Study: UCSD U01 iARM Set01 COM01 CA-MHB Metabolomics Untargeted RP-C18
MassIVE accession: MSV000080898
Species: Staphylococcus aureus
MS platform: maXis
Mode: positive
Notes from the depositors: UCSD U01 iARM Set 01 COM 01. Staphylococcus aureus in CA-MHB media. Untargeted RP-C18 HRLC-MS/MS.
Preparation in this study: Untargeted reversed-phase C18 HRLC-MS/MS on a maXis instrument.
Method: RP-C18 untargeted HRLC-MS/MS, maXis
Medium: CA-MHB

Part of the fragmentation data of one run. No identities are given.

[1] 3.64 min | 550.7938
70.0714;18.8
136.0796;30.1
155.0854;28.1
183.1530;20.2
213.0899;17.5
217.1368;21.1
230.1164;100.0
231.1202;12.4
235.1460;20.4
245.1319;17.1
252.1366;16.9
337.2255;41.5
365.2200;26.6
399.2039;10.1

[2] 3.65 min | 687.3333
70.0713;11.4
167.0859;8.9
183.1530;6.3
189.0894;5.6
211.1449;5.8
212.1059;14.8
217.0853;20.1
229.1575;100.0
230.1617;12.5
288.1202;9.0
309.1458;7.2
428.2168;6.5
440.2501;12.5
534.2205;21.0

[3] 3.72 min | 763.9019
147.0795;11.8
155.0856;5.6
213.0884;5.8
217.1340;6.9
229.1586;5.9
230.1180;7.7
244.1328;100.0
245.1339;15.0
263.1420;8.5
337.2267;11.2
357.2241;7.6
365.2170;9.2
609.3404;8.3
656.3278;10.8

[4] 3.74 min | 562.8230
70.0714;38.5
120.0851;38.2
171.1530;100.0
199.1114;63.8
199.1464;36.5
217.1367;35.6
227.1064;78.1
229.1213;32.8
245.1289;53.1
342.1829;73.6
344.1837;100.0
427.2726;28.5
455.2666;77.4
472.2926;43.8

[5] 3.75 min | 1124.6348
342.1826;7.3
344.1842;9.2
455.2664;11.5
472.2417;9.7
583.3240;35.8
584.3270;11.5
653.4023;9.2
781.4608;49.9
782.4633;25.0
783.4692;5.8
926.4988;99.0
927.5014;50.4
928.5038;15.3
1124.6353;100.0

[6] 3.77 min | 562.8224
70.0713;40.0
120.0848;38.4
171.1529;93.8
199.1110;69.1
199.1478;37.9
217.1367;42.7
227.1061;77.5
229.1212;36.0
245.1297;65.3
342.1835;86.7
344.1840;85.4
427.2715;38.4
455.2668;100.0
472.2919;47.0

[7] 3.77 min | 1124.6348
342.1828;8.9
344.1839;9.3
455.2668;11.4
472.2412;10.1
583.3247;39.5
584.3271;12.7
653.4030;9.6
781.4614;52.1
782.4633;23.5
783.4642;5.9
926.4991;100.0
927.5010;49.5
928.5042;14.2
1124.6361;93.5

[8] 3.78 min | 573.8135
70.0719;23.2
72.0871;10.7
120.0849;9.0
171.1525;61.3
199.1474;24.3
217.1326;12.0
245.1339;7.8
342.1836;7.8
425.2082;12.3
426.2193;26.5
426.7227;12.8
474.7449;100.0
475.2498;54.7
475.7471;12.4

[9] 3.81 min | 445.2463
70.0723;17.6
120.0854;9.3
127.0918;17.2
136.0794;100.0
137.0827;10.9
155.0859;34.8
217.1379;38.9
229.1571;50.9
235.1469;27.5
245.1306;22.2
263.1458;8.2
286.1776;18.9
383.2283;20.3
399.2070;9.8

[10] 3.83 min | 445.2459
70.0711;20.5
72.0861;7.9
120.0850;11.0
136.0793;100.0
155.0853;46.2
217.1368;32.6
229.1581;57.6
235.1455;39.5
245.1330;32.2
263.1355;8.0
286.1792;23.2
302.1535;9.5
383.2299;10.6
399.2015;8.9

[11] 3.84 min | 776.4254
148.0651;8.4
169.1378;8.8
197.1305;12.8
230.1186;19.8
245.1159;100.0
246.1203;17.1
296.2009;17.2
331.1640;14.8
342.1834;11.2
395.2739;13.9
583.3243;33.8
626.3527;12.7
707.4072;12.5
725.4190;20.8

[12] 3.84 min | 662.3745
70.0726;13.0
86.1019;6.9
101.0757;8.0
181.0982;6.9
244.1328;8.0
245.1155;100.0
246.1190;11.4
298.1765;14.7
342.1861;7.9
397.2455;24.9
455.2683;9.2
496.3130;22.7
583.3218;19.5
584.3229;6.5

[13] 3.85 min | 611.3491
70.0705;14.1
120.0856;7.1
169.1368;15.3
197.1319;27.0
209.0978;9.1
245.1158;100.0
246.1190;13.3
296.2000;24.7
342.1841;16.0
395.2660;15.4
455.2668;11.5
492.3196;8.5
583.3250;15.5
584.3202;8.3

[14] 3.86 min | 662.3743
70.0717;9.1
120.0824;10.7
229.1602;8.8
244.1329;9.1
245.1172;100.0
246.1208;16.2
298.1802;15.0
342.1852;8.0
397.2468;21.8
455.2717;12.5
456.2677;8.2
472.2903;8.0
496.3157;24.3
583.3237;17.2

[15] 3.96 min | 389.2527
132.0855;6.9
184.0811;15.4
188.1482;19.1
189.1493;9.0
229.1021;5.3
245.1675;5.2
277.1562;17.2
387.2373;32.4
389.2530;100.0

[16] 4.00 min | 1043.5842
148.0643;6.4
245.1162;100.0
246.1187;14.2
356.1476;5.0
373.1748;6.3
455.2672;9.7
456.2646;5.2
583.3229;36.4
584.3294;10.7
638.3512;6.1
827.4301;46.9
828.4329;19.6
865.4791;5.2
1032.6061;10.2

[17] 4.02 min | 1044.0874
245.1160;100.0
246.1193;8.2
342.1803;6.8
355.1611;6.1
373.1748;5.1
455.2686;6.0
486.2681;4.9
583.3268;30.2
584.3259;8.8
638.3468;5.5
827.4285;32.2
828.4337;12.0
865.4837;4.8
1032.6080;7.1

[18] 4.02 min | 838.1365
245.1154;100.0
246.1219;7.3
340.1646;10.6
453.2445;16.0
455.2687;13.5
472.2925;9.9
583.3239;36.3
584.3293;10.5
635.3545;7.4
638.3500;13.3
653.3589;14.3
682.4043;8.1
827.4336;15.8
828.4341;7.4

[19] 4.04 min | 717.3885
70.0724;21.3
169.1374;21.4
197.1323;13.9
245.1172;100.0
246.1184;12.6
310.1414;22.2
342.1840;15.3
381.2189;31.5
409.2108;49.2
455.2684;18.8
480.2830;13.9
508.2781;33.8
583.3273;56.1
607.3448;14.4

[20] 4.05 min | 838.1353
226.1214;6.9
230.1179;7.3
245.1158;100.0
246.1157;14.8
340.1670;16.2
342.1842;8.7
453.2494;11.3
473.2798;7.0
555.3307;8.4
583.3248;37.7
584.3258;9.5
638.3506;8.6
653.3748;11.5
827.4312;19.3

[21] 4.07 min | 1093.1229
227.1043;10.2
229.1254;5.8
344.1836;100.0
345.1872;16.0
455.2650;6.1
472.2380;7.7
583.3250;21.6
584.3318;10.1
638.3510;6.5
865.4854;7.7
926.4963;37.5
927.5015;18.3
928.5020;6.5
1032.6046;7.5

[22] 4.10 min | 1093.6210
227.1068;17.9
247.1297;6.2
342.1827;6.1
344.1834;100.0
345.1862;19.6
455.2668;12.3
472.2405;8.8
583.3260;24.5
584.3245;7.2
865.4831;8.1
926.4965;38.7
927.4990;21.4
928.5006;6.3
1032.6129;8.1

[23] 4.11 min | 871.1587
70.0730;10.5
199.1100;16.5
227.1068;33.4
340.1653;18.8
342.1798;10.3
344.1845;100.0
345.1871;19.2
453.2451;12.8
454.2257;11.6
455.2655;11.3
583.3244;49.7
584.3276;21.7
638.3469;18.9
653.3629;27.6

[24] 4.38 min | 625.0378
455.9876;2.0
475.9948;2.5
477.9900;3.8
540.0059;10.6
558.0170;3.5
622.0288;100.0
623.0316;18.6

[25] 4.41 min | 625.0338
393.9717;2.0
475.9944;2.3
477.9901;3.9
540.0062;10.3
558.0154;3.6
622.0291;100.0
623.0316;18.8

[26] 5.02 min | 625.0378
455.9883;2.0
475.9942;2.3
477.9896;4.3
540.0066;10.6
558.0175;3.8
622.0295;100.0
623.0323;19.2

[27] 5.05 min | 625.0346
393.9725;2.1
475.9932;2.4
477.9903;4.1
540.0067;11.0
558.0176;3.8
622.0297;100.0
623.0324;19.8

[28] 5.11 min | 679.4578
679.3183;2.1
679.4614;100.0

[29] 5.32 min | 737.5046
737.3742;2.4
737.5024;100.0

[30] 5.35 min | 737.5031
737.5018;100.0

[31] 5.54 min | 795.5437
795.5445;100.0

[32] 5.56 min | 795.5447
795.2059;1.3
795.5428;100.0

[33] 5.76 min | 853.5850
853.5846;100.0

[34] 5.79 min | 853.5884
853.4696;4.6
853.5887;100.0

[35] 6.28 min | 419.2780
283.2646;5.0
340.3255;10.2
419.2782;100.0

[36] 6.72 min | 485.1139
485.1153;100.0

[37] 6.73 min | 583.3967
117.0966;3.8
263.2903;3.0
311.2949;2.6
368.3502;7.9
505.3334;2.2
558.0211;8.1
583.3952;100.0

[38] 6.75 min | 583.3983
117.0942;2.4
368.3546;11.4
369.3562;2.6
558.0167;5.5
583.3961;100.0

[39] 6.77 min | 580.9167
311.2939;19.0
368.3531;100.0
369.3650;21.1

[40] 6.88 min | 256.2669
74.0676;3.3
88.0812;8.0
102.0966;16.0
116.1118;5.7
144.1423;3.0
172.1723;4.1
256.2668;100.0

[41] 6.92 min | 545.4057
528.4806;6.9
545.4036;100.0

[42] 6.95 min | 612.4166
117.0959;3.5
175.1364;3.1
299.0616;2.4
447.2990;2.2
612.4167;100.0

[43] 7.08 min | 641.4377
117.0956;2.3
175.1361;3.0
233.1793;2.4
313.1989;1.6
641.4379;100.0

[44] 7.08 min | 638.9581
117.0939;56.7
175.1365;100.0
186.1278;43.3
233.1744;50.6
447.2979;33.2

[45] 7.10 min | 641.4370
117.0934;2.6
175.1359;2.2
186.1254;1.6
283.2662;1.8
429.2815;1.0
641.4385;100.0

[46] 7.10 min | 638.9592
117.0956;94.4
175.1381;100.0
186.1278;40.2

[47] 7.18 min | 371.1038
73.0526;18.5
91.0624;17.7
267.0017;32.9
268.9824;19.5
281.0528;10.6
285.0121;100.0
286.0110;21.3
287.0128;17.6
299.0652;43.8
300.0636;14.7
301.0648;10.2
303.0227;10.0
355.0714;9.9
368.4299;10.6

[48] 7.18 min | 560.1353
223.0646;10.9
224.0647;10.2
225.0639;8.1
226.0666;7.1
227.0427;7.2
287.0101;9.6
299.0698;7.0
300.0638;9.0
301.0583;12.3
302.0633;6.8
356.0697;6.0
357.0705;10.5
358.0739;15.7
560.1342;100.0

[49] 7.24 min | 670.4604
117.0950;6.0
175.1390;2.9
186.1295;1.2
233.1809;3.1
371.2469;1.4
667.4554;2.7
667.7930;2.0
668.1359;1.9
668.4573;1.2
670.4582;100.0

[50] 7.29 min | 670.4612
117.0960;5.9
157.1092;1.8
175.1378;1.8
176.1425;1.3
233.1788;2.2
356.0723;1.6
389.2504;1.3
447.3020;1.6
667.4600;1.5
667.7954;2.0
668.4681;1.2
670.4586;100.0

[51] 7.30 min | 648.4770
99.0855;23.3
108.0905;25.6
115.0813;21.0
117.0970;100.0
147.1247;20.2
157.1290;29.5
175.1362;95.3
233.1769;47.9
291.1201;26.4
347.1830;91.7
441.2980;53.4
442.2946;26.2

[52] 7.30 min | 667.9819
117.0964;73.2
157.1070;34.0
175.1359;100.0
186.1287;65.3
291.2168;34.0
311.2963;31.3
389.2577;60.7
447.3003;48.7
621.4253;40.4

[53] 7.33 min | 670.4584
117.0969;5.5
175.1384;3.1
355.0750;2.3
667.4615;3.9
667.7981;3.4
668.4648;2.4
670.4570;100.0

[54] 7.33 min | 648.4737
87.0504;12.6
99.0858;9.1
108.0947;9.9
115.0816;10.6
117.0963;48.5
175.1372;36.5
233.1779;12.6
250.1799;10.7
291.1178;13.3
347.1764;27.7
441.2957;26.0
442.3041;9.3
648.4685;100.0

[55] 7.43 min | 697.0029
99.0851;20.3
117.0953;93.6
175.1371;100.0
176.1439;12.5
186.1298;28.5
233.1771;32.5
255.1599;12.9
313.1961;11.9
389.2481;13.0
429.2833;13.6

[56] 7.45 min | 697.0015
117.0962;100.0
175.1372;88.8
186.1290;62.7
233.1805;59.1
255.1578;17.0
331.2115;22.5
389.2436;27.5
622.0244;17.9
695.4580;19.0

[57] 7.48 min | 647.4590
189.1685;2.2
291.1172;2.9
347.1816;15.3
348.1814;3.2
385.2308;2.9
386.2300;2.1
441.2934;15.2
442.2986;3.2
591.3939;3.8
647.4615;100.0

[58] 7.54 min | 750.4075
709.3794;100.0
710.3868;41.7
711.3808;62.1
712.3860;17.4
747.4819;5.2

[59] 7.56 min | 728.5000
115.0817;1.9
117.0951;5.2
175.1370;3.4
233.1794;3.6
255.1626;1.4
685.4418;2.7
728.5009;100.0

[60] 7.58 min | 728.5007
81.0362;1.2
117.0953;5.6
175.1375;4.5
186.1308;1.2
233.1769;2.5
291.2211;1.3
545.3694;0.8
603.4044;0.8
685.4424;1.5
686.4418;1.0
728.5011;100.0

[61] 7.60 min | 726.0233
99.0861;9.9
115.0810;14.5
117.0960;100.0
175.1370;58.7
176.1400;11.6
186.1284;28.4
215.1493;11.3
233.1789;46.0
291.2188;8.0
313.2008;17.2
389.2520;11.9
603.4034;8.0
621.4276;9.9
685.4342;14.3

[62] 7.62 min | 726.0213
81.0372;14.1
87.0513;17.1
117.0963;100.0
157.1049;16.8
175.1359;97.6
186.1282;43.6
215.1485;18.4
233.1783;66.8
313.2032;14.4
389.2477;14.4
487.3178;13.2
679.4656;13.1
685.4417;13.5
720.6017;12.1

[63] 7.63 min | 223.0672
149.0508;6.1
151.0281;7.1
169.0389;10.7
180.9830;5.5
191.0039;26.4
192.0051;6.1
207.0365;48.7
208.0354;5.2
209.0147;100.0
210.0159;14.4
211.0087;7.9

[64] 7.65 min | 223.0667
151.0285;7.9
191.0038;31.7
192.9977;7.2
196.9785;14.1
207.0356;34.6
209.0157;100.0
210.0151;10.7
211.0118;8.3

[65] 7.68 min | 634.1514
223.0679;24.7
224.0663;15.9
225.0601;17.7
286.0152;17.8
300.0680;19.7
301.0653;20.3
355.0726;29.9
356.0726;34.1
357.0714;64.7
358.0699;42.0
359.0714;24.4
361.0338;21.2
374.1036;18.4
634.1503;100.0

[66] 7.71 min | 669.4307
87.0492;8.9
117.0966;3.8
125.0986;2.5
203.1298;2.5
227.1312;3.0
233.1827;2.2
357.0875;2.2
483.3750;3.8
646.4261;4.1
646.9315;4.2
653.4626;2.8
669.4335;100.0

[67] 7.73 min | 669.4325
87.0509;8.5
117.0956;2.4
203.1304;2.8
227.1296;2.8
261.1781;3.1
311.2883;2.5
397.2230;3.8
646.4376;5.0
646.9359;7.4
669.4323;100.0

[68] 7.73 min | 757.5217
117.0974;8.3
118.0995;1.8
157.1082;3.6
175.1350;5.9
186.1308;2.7
215.1467;2.3
233.1806;2.2
291.2152;1.6
713.3974;2.3
757.5220;100.0

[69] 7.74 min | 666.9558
87.0494;100.0
88.0567;33.3
136.0663;30.1
475.2850;29.0
497.2809;54.7
551.3245;29.7
646.4269;31.9
663.4655;30.4
664.4264;30.1
665.4439;33.0

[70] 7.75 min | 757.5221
117.0966;7.1
175.1370;3.3
186.1278;1.8
215.1486;0.9
233.1759;2.8
255.1581;0.9
313.1990;1.2
505.3351;1.3
757.5209;100.0

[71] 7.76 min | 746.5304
81.0353;8.9
117.0954;56.2
157.1082;8.4
175.1349;44.2
176.1368;8.7
177.0968;9.4
233.1788;31.8
255.1596;11.6
291.2176;18.6
389.2514;9.6
429.2868;8.9
709.3812;100.0
710.3901;21.3
737.5055;10.1

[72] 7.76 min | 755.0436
115.0793;13.7
117.0951;88.1
175.1362;51.4
186.1288;26.4
215.1476;13.8
233.1771;40.0
244.1722;10.5
291.2178;12.8
389.2548;13.8
710.3847;50.1
711.3819;100.0
712.3848;54.3
713.3859;16.2
752.5237;12.1

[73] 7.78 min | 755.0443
81.0377;7.8
117.0957;77.4
175.1355;68.0
186.1297;30.3
233.1788;28.6
234.1835;7.5
313.1983;8.4
389.2518;9.1
429.2872;7.8
621.4238;11.7
710.3822;36.5
711.3825;100.0
712.3831;38.8
713.3893;10.9

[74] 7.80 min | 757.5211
117.0956;7.9
157.1050;1.6
175.1379;4.7
186.1284;2.6
215.1514;1.3
233.1762;3.4
291.2181;1.8
313.2046;1.1
429.2856;1.0
447.2943;1.9
505.3302;1.2
713.3809;1.7
737.4985;1.0
757.5222;100.0

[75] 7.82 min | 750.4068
115.0808;6.2
117.0951;28.0
175.1375;20.0
186.1276;10.7
233.1744;6.5
291.2185;7.0
313.2036;5.6
447.2972;6.2
709.3831;100.0
710.3832;53.3
711.3812;62.9
712.3780;25.4
713.3721;6.0
737.4982;5.4

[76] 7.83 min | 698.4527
87.0482;6.9
200.1274;2.1
299.0657;3.9
355.0769;3.0
417.2614;2.1
675.4436;5.3
675.9570;2.7
698.4537;100.0

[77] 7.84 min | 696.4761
87.0493;100.0
117.0967;16.5
675.4507;20.6
675.9495;29.8
693.4560;21.4

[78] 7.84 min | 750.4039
115.0804;8.0
117.0936;20.2
175.1350;8.6
176.1411;5.0
233.1777;11.1
255.1607;5.6
331.2076;5.0
429.2838;3.9
709.3810;100.0
710.3826;49.5
711.3818;46.2
712.3820;17.9
713.3848;7.0
750.4119;7.0

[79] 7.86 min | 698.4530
87.0496;12.8
88.0517;2.6
145.0921;2.8
203.1297;2.6
299.0675;2.3
675.4627;2.9
675.9417;2.8
698.4535;100.0

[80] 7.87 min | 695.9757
87.0495;100.0
88.0551;16.9
203.1268;20.7
675.4435;20.2
693.4500;19.3

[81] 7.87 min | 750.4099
87.0488;4.1
117.0956;8.7
175.1355;6.6
177.1229;3.5
389.2545;4.2
413.2673;4.9
709.3035;5.8
709.3821;100.0
710.3849;41.2
711.3828;45.5
712.3855;15.1
747.4816;4.1

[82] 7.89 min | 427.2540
179.0046;50.2
180.9836;39.4
195.0000;63.7
196.9816;29.0
197.0147;93.0
198.9940;66.6
210.9952;33.2
213.0103;100.0
214.9896;59.5
229.0043;79.8
247.0143;32.3
265.0764;46.9
281.0742;26.5
427.2542;91.7

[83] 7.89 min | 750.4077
117.0960;6.8
709.3845;100.0
710.3822;63.5
711.3880;40.2
712.3793;21.5

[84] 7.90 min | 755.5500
117.0948;22.8
175.1360;17.2
233.1845;9.1
711.2904;8.8
711.3818;100.0
712.3832;33.8
713.3748;10.3

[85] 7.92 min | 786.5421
117.0957;3.6
157.1039;2.0
175.1372;7.2
186.1279;1.7
233.1763;2.4
313.2007;1.8
389.2589;1.7
783.1876;2.1
784.1558;1.6
786.5439;100.0

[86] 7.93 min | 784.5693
117.0948;95.5
157.1078;34.4
175.1380;100.0
176.1367;22.4
186.1307;47.3
215.1511;33.2
233.1788;88.8
291.2210;29.6
429.2859;27.7

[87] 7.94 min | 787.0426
99.0852;1.0
117.0965;5.2
175.1369;6.1
186.1292;2.7
215.1524;1.5
233.1804;2.9
244.1702;1.6
331.2047;1.0
389.2518;2.0
785.4177;1.2
785.5374;6.3
787.0436;100.0

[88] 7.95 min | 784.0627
99.0840;10.5
117.0953;100.0
118.0985;16.1
175.1366;62.1
186.1281;31.6
233.1800;67.3
273.1887;14.0
291.2214;25.2
313.2018;10.9
371.2447;12.0
389.2457;10.7

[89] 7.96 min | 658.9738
81.0369;29.1
99.0835;26.4
136.0654;22.9
157.1252;100.0
215.1696;22.1

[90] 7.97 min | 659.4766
99.0854;79.4
136.0675;77.9
157.1263;100.0
371.2392;43.5
640.4296;32.4

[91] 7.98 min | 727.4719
87.0500;10.6
203.1310;2.7
685.4297;2.1
704.4651;7.0
707.4624;2.3
727.4739;100.0
